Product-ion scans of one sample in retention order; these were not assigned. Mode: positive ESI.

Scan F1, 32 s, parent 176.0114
{"peak_list": {"95.010": 1000,"86.005": 372,"104.014": 319,"116.006": 149,"77.000": 147,"125.009": 117,"117.006": 97,"107.002": 95,"72.992": 76,"146.010": 56,"95.997": 56,"137.005": 43,"94.969": 37,"77.999": 33,"118.994": 31,"95.052": 31,"77.988": 29,"86.997": 29,"73.983": 29,"102.951": 27,"129.011": 27,"118.000": 24,"97.996": 23,"118.030": 22,"137.149": 21}}

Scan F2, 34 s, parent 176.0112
{"peak_list": {"95.011": 1000,"116.006": 447,"86.995": 374,"86.005": 345,"104.014": 318,"77.000": 250,"146.011": 194,"96.008": 173,"125.010": 144,"87.997": 81,"116.107": 71,"127.007": 60,"107.000": 48,"136.988": 46,"104.949": 36}}

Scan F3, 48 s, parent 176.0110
{"peak_list": {"95.009": 1000,"86.005": 501,"104.016": 477,"116.007": 460,"76.999": 265,"86.996": 207,"96.003": 187,"88.002": 89,"84.950": 74,"97.005": 69,"120.002": 59,"125.013": 56,"77.990": 55,"107.004": 53,"172.069": 41,"105.060": 37,"102.955": 36,"79.022": 33,"118.965": 27,"87.080": 26}}

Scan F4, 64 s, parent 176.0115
{"peak_list": {"95.010": 1000,"86.005": 382,"104.015": 278,"146.010": 175,"86.994": 138,"116.007": 136,"76.999": 83,"96.003": 72,"137.005": 64,"97.003": 54,"87.999": 33,"86.085": 33,"117.006": 32,"108.996": 30,"94.983": 24,"77.998": 21,"138.847": 20,"125.009": 20}}

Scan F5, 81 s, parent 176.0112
{"peak_list": {"95.010": 1000,"104.015": 500,"86.004": 312,"86.994": 217,"116.007": 208,"146.003": 151,"95.999": 134,"76.998": 126,"97.006": 98,"142.898": 91,"125.012": 64,"117.003": 58,"137.174": 51,"118.993": 51,"79.020": 49,"118.005": 45,"109.988": 44,"99.003": 41,"125.987": 40,"102.955": 39,"90.928": 27,"85.955": 26,"107.988": 23,"109.913": 22}}

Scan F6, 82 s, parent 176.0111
{"peak_list": {"95.010": 1000,"86.005": 419,"116.005": 220,"104.015": 180,"146.010": 178,"96.008": 177,"77.002": 120,"77.989": 119,"94.987": 79,"97.996": 60,"116.134": 55,"87.990": 55,"133.897": 53,"74.977": 52,"91.033": 49,"102.955": 46,"125.012": 44,"72.987": 42,"117.015": 41,"79.019": 40,"85.923": 35,"112.910": 34,"74.008": 28,"106.998": 20}}

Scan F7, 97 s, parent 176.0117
{"peak_list": {"95.009": 1000,"104.015": 443,"86.004": 367,"116.006": 303,"146.009": 140,"125.011": 128,"95.997": 94,"117.005": 71,"81.994": 71,"118.001": 50,"124.989": 49,"107.984": 45,"86.995": 44,"107.000": 40,"74.976": 34,"110.109": 30,"85.920": 27,"85.967": 22}}

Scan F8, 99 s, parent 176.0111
{"peak_list": {"95.010": 1000,"86.004": 644,"116.006": 627,"76.999": 226,"96.001": 194,"104.016": 172,"118.998": 118,"86.994": 107,"146.009": 100,"102.954": 95,"77.988": 70,"137.008": 69,"86.076": 62,"79.020": 55,"125.010": 49,"90.918": 49,"96.998": 48,"108.996": 47,"87.930": 45,"90.001": 43,"118.004": 43,"104.992": 37,"108.013": 32,"138.982": 32}}

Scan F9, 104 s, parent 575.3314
{"peak_list": {"461.292": 1000,"443.283": 881,"425.270": 347,"444.287": 295,"497.320": 248,"301.180": 192,"371.225": 191,"145.102": 183,"141.092": 171,"311.201": 159,"407.260": 155,"283.170": 151,"479.299": 147,"385.234": 127,"173.097": 127,"159.116": 118,"462.299": 118,"213.131": 114,"107.086": 110,"231.133": 104,"189.094": 101,"353.206": 98,"303.205": 96,"329.197": 93,"161.096": 93,"265.191": 92,"131.083": 87,"333.228": 82,"85.063": 78,"123.080": 74,"191.108": 74,"211.147": 72,"367.211": 71,"255.174": 71,"265.155": 66,"133.102": 61}}

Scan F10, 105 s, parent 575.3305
{"peak_list": {"443.281": 1000,"461.293": 649,"425.272": 466,"497.311": 279,"371.223": 258,"301.184": 252,"249.147": 205,"444.287": 191,"479.299": 176,"385.238": 172,"462.293": 167,"123.079": 155,"173.094": 146,"159.119": 139,"141.094": 127,"219.139": 113,"480.304": 110,"426.273": 102,"191.107": 98,"408.266": 97,"255.177": 95,"107.086": 95,"283.170": 94,"407.264": 93,"161.097": 93,"313.217": 88,"173.141": 82,"303.195": 81,"145.103": 79,"329.212": 73,"195.144": 71,"119.087": 69,"347.221": 69,"199.146": 67,"175.112": 67,"198.126": 65}}

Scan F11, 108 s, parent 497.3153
{"peak_list": {"443.279": 1000,"425.271": 786,"371.226": 475,"135.082": 416,"191.105": 397,"123.080": 368,"426.275": 366,"135.117": 344,"407.258": 321,"145.102": 304,"107.087": 276,"367.227": 266,"173.099": 264,"147.084": 246,"357.207": 239,"295.209": 234,"461.294": 231,"213.131": 221,"238.179": 213,"199.103": 210,"373.244": 209,"151.114": 205,"197.128": 195,"159.117": 192,"185.099": 192,"351.234": 184,"137.060": 179,"130.081": 173,"141.090": 163,"157.095": 163,"247.140": 162,"462.300": 158,"159.089": 156,"332.245": 151,"186.141": 147,"377.112": 143}}

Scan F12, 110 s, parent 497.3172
{"peak_list": {"443.281": 1000,"461.296": 717,"425.269": 481,"371.232": 434,"95.089": 338,"187.115": 281,"135.084": 248,"444.293": 244,"249.153": 203,"155.086": 201,"385.237": 201,"173.099": 199,"145.100": 184,"407.257": 182,"389.260": 181,"159.112": 178,"311.205": 177,"107.084": 171,"91.056": 171,"97.063": 169,"141.068": 159,"105.072": 158,"283.173": 158,"215.145": 157,"174.103": 155,"183.120": 152,"247.133": 147,"372.233": 144,"301.167": 141,"373.245": 140,"189.023": 139,"123.082": 134,"227.142": 133,"159.084": 132,"173.138": 131,"208.092": 124}}

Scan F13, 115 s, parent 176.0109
{"peak_list": {"95.010": 1000,"116.006": 344,"86.004": 334,"104.014": 330,"96.000": 188,"125.008": 120,"109.988": 116,"97.998": 103,"76.999": 99,"86.995": 90,"146.008": 78,"77.988": 63,"116.996": 61,"78.986": 53,"102.954": 46,"90.053": 39,"95.112": 32,"107.121": 30}}

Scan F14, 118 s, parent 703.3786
{"peak_list": {"301.181": 1000,"427.286": 937,"445.297": 466,"409.277": 321,"463.307": 270,"625.361": 204,"428.292": 198,"302.188": 193,"99.081": 159,"329.215": 155,"283.169": 145,"464.309": 82,"81.070": 68,"446.294": 68,"410.279": 64,"303.192": 58,"331.231": 52,"391.266": 47,"109.101": 40,"197.132": 39,"354.221": 38,"255.174": 38,"341.210": 37,"353.215": 37,"265.160": 36,"299.165": 35,"263.144": 34,"209.116": 32,"221.132": 31,"284.180": 28,"189.091": 28,"143.104": 27,"330.217": 25,"143.090": 25,"187.116": 25,"428.242": 25}}

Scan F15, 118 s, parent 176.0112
{"peak_list": {"95.009": 1000,"104.017": 197,"86.002": 151,"107.991": 122,"125.011": 118,"96.006": 111,"116.005": 101,"116.991": 73,"85.963": 72,"137.002": 70,"146.007": 68,"99.007": 66,"80.051": 62,"79.021": 59,"86.994": 57,"72.992": 55,"100.982": 51,"104.058": 44,"95.039": 43}}

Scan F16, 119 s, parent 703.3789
{"peak_list": {"427.287": 1000,"301.182": 995,"445.298": 425,"463.306": 276,"409.277": 275,"625.363": 200,"302.184": 173,"428.291": 133,"283.171": 128,"329.209": 86,"353.213": 86,"410.279": 79,"331.231": 71,"99.082": 65,"81.070": 63,"213.131": 59,"464.308": 52,"446.302": 50,"265.161": 43,"445.242": 37,"311.198": 37,"125.097": 36,"195.118": 33,"335.210": 33,"391.267": 32,"229.123": 32,"427.206": 31,"626.369": 31,"299.171": 30,"199.151": 28,"145.102": 27,"173.135": 27,"328.205": 26,"197.134": 26,"191.106": 26,"279.165": 26}}

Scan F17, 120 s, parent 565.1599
{"peak_list": {"325.074": 1000,"565.166": 993,"409.097": 918,"379.093": 827,"349.074": 766,"427.107": 759,"337.070": 625,"313.073": 624,"391.087": 569,"355.087": 490,"307.059": 480,"511.119": 447,"493.113": 440,"445.108": 436,"361.071": 381,"547.150": 381,"295.064": 337,"326.079": 333,"439.102": 326,"529.142": 287,"469.111": 286,"499.125": 274,"500.130": 274,"309.079": 266,"324.066": 264,"475.119": 255,"320.070": 245,"294.048": 235,"415.081": 234,"321.080": 230,"481.114": 226,"397.094": 224,"361.101": 223,"512.127": 209,"433.111": 209,"421.094": 202}}

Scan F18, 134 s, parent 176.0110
{"peak_list": {"95.010": 1000,"86.004": 417,"104.014": 336,"116.007": 277,"96.000": 111,"146.010": 109,"86.999": 89,"76.998": 81,"125.012": 72,"137.004": 61,"119.001": 43,"107.006": 42,"111.997": 35,"109.976": 34,"77.988": 34,"129.011": 33,"105.012": 32,"79.017": 29,"137.162": 28,"96.994": 27,"90.028": 21}}

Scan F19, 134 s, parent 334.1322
{"peak_list": {"302.105": 1000,"232.098": 254,"274.106": 232,"303.111": 164,"216.067": 132,"217.244": 87,"244.066": 77,"302.047": 76,"241.072": 73,"190.054": 72,"192.068": 70,"149.048": 68,"205.030": 64,"76.038": 63,"177.100": 54,"184.078": 54,"189.044": 51,"119.965": 50,"217.029": 50,"189.066": 50,"232.059": 50,"193.068": 49,"242.077": 48,"188.076": 47,"196.065": 43,"170.060": 42,"206.070": 42,"161.055": 39,"260.066": 38,"180.067": 37,"250.075": 37,"261.038": 37,"169.086": 37,"151.042": 35,"256.959": 34,"105.070": 34}}

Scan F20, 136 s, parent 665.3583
{"peak_list": {"647.350": 1000,"467.283": 895,"485.293": 772,"165.091": 645,"449.270": 327,"123.081": 258,"648.351": 224,"329.217": 221,"137.097": 209,"468.295": 198,"431.260": 176,"109.064": 168,"119.087": 159,"279.162": 158,"139.076": 157,"137.062": 154,"301.128": 141,"285.189": 139,"486.292": 138,"173.096": 133,"303.183": 121,"301.178": 120,"183.103": 112,"163.113": 105,"503.292": 101,"649.348": 96,"426.276": 94,"263.145": 91,"143.085": 90,"347.216": 86,"321.865": 85,"331.228": 85,"267.092": 84,"267.180": 83,"633.276": 82,"175.074": 82}}

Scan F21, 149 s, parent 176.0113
{"peak_list": {"95.010": 1000,"86.005": 321,"116.006": 231,"104.015": 198,"86.993": 108,"146.009": 106,"76.999": 101,"125.011": 49,"77.989": 31,"95.993": 31,"96.007": 26,"100.981": 26,"137.002": 26,"108.011": 24,"87.998": 23,"129.009": 23,"78.989": 23,"107.986": 21}}

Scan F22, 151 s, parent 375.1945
{"peak_list": {"275.093": 1000,"317.140": 987,"287.093": 304,"272.069": 283,"276.095": 217,"260.068": 211,"127.087": 207,"318.143": 179,"232.079": 175,"375.199": 169,"231.065": 151,"274.116": 116,"235.064": 106,"186.071": 105,"217.060": 97,"317.093": 87,"288.098": 72,"261.079": 64,"115.053": 64,"189.055": 62,"216.080": 57,"302.115": 56,"174.068": 55,"230.059": 54,"85.040": 53,"258.061": 50,"284.111": 50,"202.059": 48,"85.074": 46,"218.054": 46,"175.071": 45,"241.089": 44,"246.055": 43,"155.065": 41,"203.071": 38,"249.113": 35}}

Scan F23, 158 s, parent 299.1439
{"peak_list": {"284.116": 1000,"241.097": 811,"299.140": 690,"226.073": 333,"255.112": 225,"242.096": 219,"285.109": 204,"240.093": 123,"211.086": 102,"198.082": 98,"93.075": 84,"256.100": 84,"213.105": 83,"283.110": 73,"242.043": 73,"227.075": 72,"205.197": 67,"226.039": 45,"200.219": 44,"149.130": 42,"190.848": 41,"184.107": 40,"214.056": 40,"192.049": 39,"200.978": 36,"160.999": 35,"137.072": 32,"199.083": 32,"158.977": 31,"257.070": 30,"197.978": 29,"150.136": 28,"123.083": 28,"222.221": 28,"288.357": 27,"212.069": 27}}

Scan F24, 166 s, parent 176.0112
{"peak_list": {"95.010": 1000,"116.007": 290,"86.004": 221,"104.015": 186,"86.993": 126,"146.010": 94,"125.011": 65,"117.005": 57,"77.002": 52,"137.003": 50,"108.994": 43,"106.994": 37,"97.004": 34,"102.953": 33,"116.109": 31,"118.993": 28,"109.973": 27,"89.986": 26,"77.988": 25,"87.108": 24,"88.996": 24,"86.978": 23,"86.049": 23,"87.072": 21}}

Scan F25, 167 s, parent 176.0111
{"peak_list": {"95.009": 1000,"86.004": 414,"116.006": 365,"104.015": 254,"86.995": 126,"76.998": 118,"125.011": 105,"146.011": 102,"96.000": 95,"117.997": 58,"152.992": 55,"85.967": 45,"109.993": 43,"85.920": 33,"77.036": 33,"107.004": 32,"79.020": 31,"118.996": 31,"78.990": 29,"103.972": 28,"133.911": 21}}

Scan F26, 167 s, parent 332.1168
{"peak_list": {"300.088": 1000,"232.062": 397,"301.091": 128,"217.038": 73,"230.083": 59,"258.076": 53,"190.052": 47,"233.065": 41,"243.056": 40,"147.030": 24,"215.059": 24}}

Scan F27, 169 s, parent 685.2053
{"peak_list": {"354.096": 1000,"355.104": 176,"149.066": 102,"300.096": 87,"655.259": 58,"352.005": 57,"219.176": 55,"355.213": 54,"311.153": 54,"232.997": 50,"421.142": 50,"261.091": 49,"301.133": 47,"652.279": 46,"666.215": 46,"331.152": 42,"357.289": 42,"235.043": 42,"262.110": 41,"452.958": 41,"547.117": 41,"474.309": 41,"298.110": 40,"495.129": 40,"270.111": 39,"215.066": 39,"225.110": 38,"433.211": 37,"318.104": 36,"275.092": 36,"517.131": 36,"247.082": 35,"354.145": 35,"545.181": 34,"302.112": 33,"498.078": 33}}

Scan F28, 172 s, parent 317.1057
{"peak_list": {"317.103": 1000,"275.056": 913,"203.034": 331,"213.056": 302,"217.050": 298,"256.074": 294,"247.062": 290,"241.053": 284,"200.049": 247,"233.045": 204,"219.065": 203,"189.055": 203,"248.068": 200,"189.015": 179,"287.058": 177,"159.045": 174,"187.041": 165,"242.064": 163,"257.084": 154,"227.038": 150,"312.305": 146,"299.089": 139,"216.045": 136,"188.048": 126,"284.063": 126,"129.067": 125,"161.021": 124,"130.040": 119,"84.960": 118,"175.038": 117,"161.063": 111,"285.077": 111,"276.057": 111,"207.030": 108,"289.096": 106,"220.073": 95}}

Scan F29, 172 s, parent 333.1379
{"peak_list": {"256.110": 1000,"177.012": 309,"257.110": 306,"213.093": 291,"235.047": 231,"205.044": 218,"257.087": 169,"185.030": 155,"255.099": 154,"241.085": 138,"170.079": 122,"248.108": 122,"165.075": 113,"258.086": 102,"198.069": 101,"145.059": 100,"163.022": 99,"271.098": 99,"214.053": 96,"150.017": 85,"202.071": 83,"234.089": 78,"239.067": 77,"246.090": 75,"169.053": 70,"162.014": 70,"254.958": 70,"273.116": 70,"259.145": 69,"259.066": 69,"175.075": 67,"181.025": 66,"154.017": 66,"174.033": 64,"309.250": 64,"318.123": 63}}

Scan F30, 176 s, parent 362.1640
{"peak_list": {"249.114": 1000,"317.143": 413,"218.092": 284,"287.092": 228,"234.093": 218,"275.093": 213,"203.070": 174,"191.074": 159,"261.078": 154,"175.075": 113,"272.066": 107,"204.081": 97,"250.117": 91,"231.107": 87,"219.069": 85,"331.119": 79,"206.093": 76,"258.090": 63,"205.096": 58,"245.088": 55,"114.056": 55,"246.053": 54,"243.059": 53,"276.097": 52,"254.065": 50,"189.092": 45,"226.065": 43,"249.052": 40,"225.099": 38,"106.004": 37,"201.046": 37,"318.151": 37,"301.115": 36,"248.788": 35,"220.068": 33,"187.075": 32}}

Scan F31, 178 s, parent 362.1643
{"peak_list": {"249.113": 1000,"275.094": 517,"287.098": 425,"317.133": 308,"218.094": 289,"175.077": 283,"191.076": 223,"261.083": 205,"331.126": 204,"216.077": 174,"260.069": 173,"205.092": 145,"234.087": 143,"272.074": 139,"189.057": 127,"276.722": 127,"159.023": 115,"262.082": 104,"268.117": 104,"232.076": 103,"334.158": 98,"288.099": 93,"203.069": 92,"230.062": 89,"115.054": 84,"199.071": 79,"228.074": 78,"147.044": 77,"235.096": 76,"160.051": 73,"219.065": 71,"187.034": 69,"228.040": 68,"201.061": 67,"249.070": 65,"203.030": 60}}

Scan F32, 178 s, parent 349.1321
{"peak_list": {"307.121": 1000,"271.089": 345,"234.086": 342,"217.051": 288,"261.074": 266,"211.042": 261,"303.117": 244,"190.051": 224,"191.070": 198,"192.073": 176,"286.112": 173,"287.118": 166,"242.061": 159,"227.076": 157,"249.016": 155,"249.084": 154,"243.064": 151,"273.106": 147,"147.012": 135,"253.062": 120,"174.070": 114,"307.078": 108,"207.026": 106,"289.114": 101,"291.098": 99,"257.068": 97,"304.124": 97,"131.085": 96,"247.084": 96,"230.077": 94,"284.285": 92,"129.066": 92,"128.062": 91,"203.070": 87,"273.047": 87,"256.060": 86}}

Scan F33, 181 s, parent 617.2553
{"peak_list": {"311.137": 1000,"276.097": 596,"301.096": 526,"275.087": 483,"327.148": 297,"341.150": 297,"287.103": 289,"286.090": 288,"269.130": 270,"303.090": 263,"302.124": 252,"309.124": 242,"285.080": 229,"328.140": 229,"261.082": 225,"260.070": 204,"326.120": 197,"295.111": 188,"294.103": 183,"312.110": 170,"302.100": 169,"310.131": 165,"300.096": 158,"497.069": 157,"285.130": 142,"272.131": 138,"325.154": 127,"282.142": 126,"244.097": 124,"300.314": 121,"492.468": 121,"284.108": 120,"244.064": 120,"259.871": 117,"299.122": 110,"598.156": 109}}

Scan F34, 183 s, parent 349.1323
{"peak_list": {"307.119": 1000,"349.130": 519,"308.121": 131,"275.089": 117,"217.054": 116,"317.104": 81,"199.084": 66,"261.076": 63,"201.058": 62,"226.063": 50,"307.064": 47,"277.106": 45,"223.062": 44,"189.061": 43,"247.064": 42,"235.024": 41,"157.063": 38,"145.065": 37,"233.041": 36,"150.031": 35,"158.074": 35,"154.080": 32,"203.036": 32,"220.038": 32,"173.059": 31,"223.024": 31,"176.048": 30,"211.036": 30,"161.093": 29,"229.043": 28,"172.056": 27,"146.062": 26,"213.055": 25,"176.086": 25,"257.085": 25,"241.089": 25}}

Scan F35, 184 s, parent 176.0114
{"peak_list": {"95.010": 1000,"116.006": 428,"104.015": 334,"86.004": 191,"76.999": 174,"146.009": 137,"117.003": 130,"117.998": 70,"99.008": 66,"107.997": 61,"107.000": 61,"96.006": 58,"103.990": 42,"90.001": 42,"77.979": 41,"85.984": 35,"152.989": 34,"125.015": 34,"90.100": 33,"109.989": 31,"102.953": 27,"94.889": 24}}

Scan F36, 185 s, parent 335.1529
{"peak_list": {"275.094": 1000,"234.089": 451,"191.074": 334,"317.137": 291,"235.063": 250,"246.055": 239,"249.112": 190,"175.079": 179,"202.068": 141,"232.074": 136,"261.070": 130,"186.069": 126,"230.060": 121,"128.059": 108,"215.074": 102,"276.096": 96,"291.122": 92,"197.973": 85,"200.043": 83,"131.046": 83,"273.104": 77,"219.070": 74,"272.071": 74,"245.079": 72,"260.076": 72,"231.071": 72,"158.069": 71,"218.095": 69,"161.061": 69,"160.055": 68,"144.054": 67,"116.064": 66,"151.041": 64,"157.063": 64,"243.066": 63,"185.077": 63}}

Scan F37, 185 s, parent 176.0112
{"peak_list": {"95.009": 1000,"116.008": 257,"86.004": 250,"104.013": 233,"96.007": 212,"146.008": 157,"76.999": 110,"77.990": 85,"87.003": 73,"72.992": 71,"109.990": 65,"86.988": 42,"105.013": 39,"108.010": 38,"116.997": 38,"125.013": 35,"118.003": 34,"78.028": 33,"88.004": 32,"106.967": 32,"95.046": 30,"97.991": 28,"117.987": 26,"107.989": 25,"155.941": 25,"137.002": 24,"138.971": 22}}

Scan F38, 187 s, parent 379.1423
{"peak_list": {"347.114": 1000,"315.088": 608,"339.152": 171,"197.062": 161,"303.134": 126,"348.123": 121,"244.043": 121,"233.046": 120,"245.010": 119,"319.117": 119,"201.065": 112,"245.086": 110,"160.054": 110,"159.081": 108,"198.143": 104,"161.062": 103,"315.046": 101,"241.055": 98,"242.067": 97,"246.060": 97,"347.030": 97,"235.903": 95,"234.021": 94,"103.049": 93,"131.083": 90,"286.080": 90,"253.012": 88,"239.041": 88,"263.062": 87,"286.690": 87,"213.055": 86,"256.052": 85,"231.032": 83,"285.038": 83,"195.069": 82,"247.015": 81}}

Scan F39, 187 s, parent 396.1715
{"peak_list": {"347.114": 1000,"315.087": 284,"273.079": 113,"348.119": 110,"303.124": 78,"268.038": 63,"348.400": 62,"255.069": 61,"214.067": 57,"186.070": 56,"245.081": 51,"245.057": 50,"256.077": 49,"317.108": 47,"242.056": 45,"173.063": 43,"253.011": 42,"201.053": 42,"203.046": 41,"241.054": 40,"127.988": 39,"189.030": 39,"247.059": 39,"285.044": 38,"201.110": 36,"258.060": 36,"213.057": 35,"233.045": 35,"189.053": 35,"270.943": 34,"229.048": 34,"168.112": 33,"197.086": 32,"307.117": 31,"228.042": 30,"304.124": 29}}

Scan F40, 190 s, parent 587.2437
{"peak_list": {"587.239": 1000,"271.110": 362,"297.125": 224,"298.131": 165,"270.102": 141,"275.092": 141,"287.091": 104,"283.110": 78,"297.086": 71,"272.113": 68,"311.138": 57,"200.094": 50,"256.089": 46,"312.144": 35,"232.075": 35,"276.103": 33,"188.095": 31,"257.093": 29,"234.094": 25,"299.128": 25,"282.092": 24,"201.097": 23,"261.080": 18,"241.075": 18,"272.067": 17,"269.133": 17,"302.127": 16,"287.045": 15,"255.083": 14,"262.081": 14,"271.066": 13,"215.075": 12,"244.099": 11,"249.111": 11,"323.109": 11,"243.071": 10}}

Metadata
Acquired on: Maxis II HD Bruker q-TOF
This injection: material: (E)-1-(1,3,6,8-tetramethoxynaphthalen-2-yl)but-2-en-1-one; run type: standard
Data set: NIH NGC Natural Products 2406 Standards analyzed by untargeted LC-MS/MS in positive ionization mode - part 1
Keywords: Natural Products, NIH, Standards, Spectral libraries, Pure compounds
